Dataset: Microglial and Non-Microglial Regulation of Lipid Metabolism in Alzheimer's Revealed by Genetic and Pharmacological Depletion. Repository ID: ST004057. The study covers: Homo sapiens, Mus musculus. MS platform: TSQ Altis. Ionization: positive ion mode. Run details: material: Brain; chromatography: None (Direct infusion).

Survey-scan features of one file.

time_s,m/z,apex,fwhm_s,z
333,749.5,5.2e5,16,-
334,729.6,3.5e5,14,-
334,868.6,3.3e5,59,-
334,802.8,3.0e5,5,-
334,731.7,2.8e5,39,-
335,733.5,3.1e5,67,-
335,943.3,2.4e5,10,-
335,976.5,2.7e5,42,-
335,898.8,2.4e5,7,-
336,698.7,2.9e5,19,-
337,960.8,2.6e5,9,-
338,635.3,2.8e5,30,-
338,934.5,2.5e5,66,-
339,687.6,3.8e5,6,-
339,826.8,2.6e5,9,-
339,829.0,2.5e5,8,-
339,629.3,2.4e5,17,-
339,844.1,2.4e5,5,-
339,778.0,3.7e5,9,-
339,641.6,2.9e5,20,-
339,952.7,2.7e5,11,1
339,980.5,2.5e5,22,1
340,747.3,3.2e5,18,-
340,618.5,2.9e5,11,-
340,699.3,2.8e5,25,-
340,847.7,2.7e5,12,-
340,749.2,2.7e5,14,-
340,996.6,2.5e5,7,-
341,973.6,2.6e5,19,1
341,617.6,2.6e5,36,-
342,746.4,4.0e5,34,-
342,972.0,2.8e5,8,-
343,787.3,3.9e5,7,-
343,854.8,3.1e5,7,-
343,757.9,2.7e5,6,-
343,979.5,2.6e5,18,-
343,883.8,2.5e5,10,-
344,688.5,3.2e5,12,-
344,910.2,2.9e5,11,-
344,995.6,2.6e5,6,-
345,703.5,3.5e5,2,-
345,702.5,2.9e5,4,-
346,730.5,3.6e5,76,-
346,638.5,2.4e5,17,-
347,958.0,4.3e5,4,1
347,966.3,2.9e5,6,-
347,805.8,2.7e5,12,-
347,773.5,3.1e5,45,-
347,932.3,2.7e5,8,-
347,658.5,2.7e5,7,-
347,750.0,2.5e5,14,-
348,674.8,3.3e5,8,-
348,886.6,2.8e5,46,-
348,614.3,2.8e5,9,-
350,826.4,5.4e5,11,-
350,944.0,2.4e5,10,-
351,697.4,3.7e5,42,-
351,653.7,3.1e5,9,-
351,617.3,3.0e5,6,-
351,869.8,2.9e5,5,-
351,616.6,2.8e5,43,-
351,954.5,2.7e5,49,-
352,667.4,3.8e5,14,-
352,668.6,2.9e5,10,-
352,997.5,2.9e5,64,-
352,871.5,3.6e5,8,-
352,611.2,2.8e5,13,-
352,654.8,2.5e5,4,-
353,664.5,2.8e5,25,-
353,990.4,2.6e5,18,-
356,778.7,5.8e5,4,-
356,893.7,3.4e5,4,-
356,837.5,3.0e5,34,-
356,823.0,3.2e5,14,1
357,702.1,3.2e5,4,-
357,837.8,3.1e5,12,-
357,749.1,3.0e5,20,-
357,859.3,2.8e5,6,-
357,703.7,2.5e5,27,-
357,689.6,2.5e5,53,-
358,773.7,3.1e5,7,-
358,747.1,3.1e5,16,-
358,971.3,2.7e5,6,1
359,756.5,4.3e5,22,-
359,707.4,3.4e5,18,-
360,864.1,2.7e5,10,-
360,962.8,2.5e5,23,-
360,875.7,2.5e5,13,-
360,648.9,2.5e5,26,-
361,826.7,4.1e5,14,-
362,636.9,3.3e5,6,-
362,647.5,2.9e5,49,-
362,716.3,2.8e5,17,-
362,717.2,2.7e5,17,-
362,707.6,2.6e5,10,-
362,644.8,2.6e5,6,-
363,914.2,3.8e5,12,-
363,727.5,3.3e5,19,-
363,831.8,3.2e5,11,-
364,632.5,3.0e5,24,-
364,647.1,2.6e5,5,-
364,855.8,2.6e5,6,-
364,645.7,2.5e5,7,-
365,901.6,4.9e5,25,-
365,685.5,3.2e5,56,-
365,932.6,2.6e5,24,-
366,913.5,4.8e5,13,-
366,613.2,4.1e5,10,-
366,752.8,3.7e5,6,-
366,912.6,3.6e5,8,-
366,977.6,3.5e5,3,-
366,615.0,3.0e5,7,-
366,688.9,2.5e5,14,-
366,709.9,2.4e5,8,-
367,721.4,3.8e5,6,-
368,721.6,3.8e5,13,-
368,663.6,3.1e5,55,-
368,673.3,2.8e5,22,-
368,699.5,2.8e5,70,-
368,642.6,2.7e5,20,-
368,609.0,2.5e5,10,-
369,916.5,5.2e5,4,-
369,924.2,2.8e5,6,1
369,655.0,2.6e5,8,-
369,604.7,2.5e5,9,-
369,688.0,2.4e5,24,-
370,960.5,4.3e5,4,-
370,609.3,4.0e5,29,-
370,777.2,3.8e5,7,-
370,778.9,3.7e5,8,-
370,748.1,3.4e5,28,-
370,638.2,3.2e5,40,-
370,731.4,2.7e5,23,-
370,624.9,2.6e5,11,-
370,708.5,2.6e5,15,-
370,704.5,2.4e5,24,-
371,970.5,2.6e5,30,-
371,699.1,2.5e5,9,-
372,986.4,2.7e5,13,-
372,936.5,3.7e5,7,-
372,643.4,2.7e5,6,-
373,913.7,4.9e5,5,-
373,747.5,3.6e5,22,-
373,993.9,2.8e5,5,-
373,685.8,2.6e5,9,-
375,753.4,5.1e5,10,-
375,825.7,3.3e5,4,-
375,710.6,3.1e5,14,-
375,891.1,2.4e5,11,-
375,970.3,2.4e5,6,-
376,937.7,4.0e5,5,1
376,608.3,3.3e5,22,-
376,830.9,3.3e5,27,-
376,684.8,3.2e5,10,-
376,809.1,2.6e5,6,-
376,884.8,2.5e5,7,-
376,698.1,4.7e5,6,-
376,910.6,3.3e5,6,-
376,612.8,3.1e5,5,-
376,844.8,2.7e5,11,-
376,961.7,2.4e5,27,-
377,868.4,3.1e5,28,-
378,750.0,3.5e5,7,-
378,745.3,2.7e5,10,-
379,728.4,3.4e5,20,-
379,864.1,2.6e5,6,-
379,996.3,2.5e5,7,-
380,619.3,3.1e5,27,-
380,689.3,2.9e5,6,-
380,859.0,2.5e5,7,-
380,641.3,2.5e5,10,-
380,851.8,2.5e5,9,-
381,631.0,4.2e5,9,-
381,932.6,2.8e5,9,-
381,940.1,2.6e5,6,-
382,647.6,2.8e5,37,-
384,974.7,3.7e5,9,1
384,777.9,3.2e5,10,-
384,604.9,3.1e5,7,-
384,785.2,2.6e5,7,-
384,600.9,2.6e5,9,-
384,751.6,2.9e5,26,-
384,905.6,2.9e5,16,-
384,726.3,2.8e5,13,-
385,913.8,5.9e5,9,-
385,639.3,5.4e5,15,-
385,640.1,3.7e5,5,-
385,948.9,2.8e5,12,-
385,910.0,2.7e5,15,-
385,687.7,2.4e5,26,-
386,747.2,3.0e5,20,-
386,853.1,2.5e5,8,-
386,613.5,2.5e5,22,-
387,642.8,3.5e5,10,-
387,894.7,2.8e5,10,-
387,748.8,2.8e5,18,-
388,752.2,3.2e5,6,-
388,952.3,2.8e5,34,-
388,957.6,2.5e5,29,1
388,960.5,2.9e5,26,-
388,729.2,2.8e5,64,1
389,868.3,2.5e5,14,-
390,751.2,3.5e5,9,-
390,675.3,3.4e5,14,-
390,637.5,3.3e5,6,-
391,744.9,4.3e5,8,-
391,688.8,2.7e5,24,-
392,603.4,4.7e5,10,-
392,753.3,4.4e5,13,-
392,759.1,2.5e5,10,-
392,827.5,3.3e5,34,-
392,687.0,2.8e5,7,-
392,644.4,2.4e5,25,-
393,664.5,3.7e5,9,-
393,993.4,2.5e5,14,-
395,774.0,3.7e5,6,-
396,645.0,3.1e5,20,-
397,969.5,3.1e5,8,-
397,866.9,3.1e5,21,-
397,690.3,2.4e5,10,-
398,943.3,2.8e5,6,-
398,641.7,2.8e5,36,-
399,787.8,3.1e5,7,-
399,708.2,2.5e5,9,-
400,648.4,3.1e5,34,-
400,927.7,2.5e5,18,-
401,718.4,2.6e5,52,-
402,827.6,3.8e5,14,-
402,602.4,3.3e5,6,-
402,663.3,2.7e5,22,-
402,830.3,2.7e5,11,-
402,904.3,2.5e5,8,-
403,661.0,3.2e5,6,-
404,669.9,2.9e5,5,-
404,666.2,2.7e5,11,-
404,880.5,5.2e5,5,-
404,995.6,3.6e5,3,-
404,731.0,2.4e5,26,-
405,829.5,2.9e5,26,-
406,910.4,3.8e5,5,-
406,673.5,2.5e5,14,-
406,905.6,2.5e5,14,-
407,909.7,2.7e5,8,-
407,962.9,2.5e5,6,-
408,979.4,2.7e5,34,-
408,616.7,2.6e5,47,-
408,632.5,2.5e5,18,-
409,654.8,2.6e5,8,-
410,827.8,3.6e5,5,-
411,691.2,2.5e5,12,-
412,625.0,2.9e5,8,-
412,919.7,2.4e5,11,-
412,629.3,4.0e5,29,-
412,630.0,3.0e5,13,-
413,698.7,2.9e5,11,-
414,804.7,4.1e5,15,-
414,747.1,2.8e5,8,-
415,601.2,2.9e5,13,-
415,856.1,2.5e5,6,-
416,753.5,5.5e5,42,-
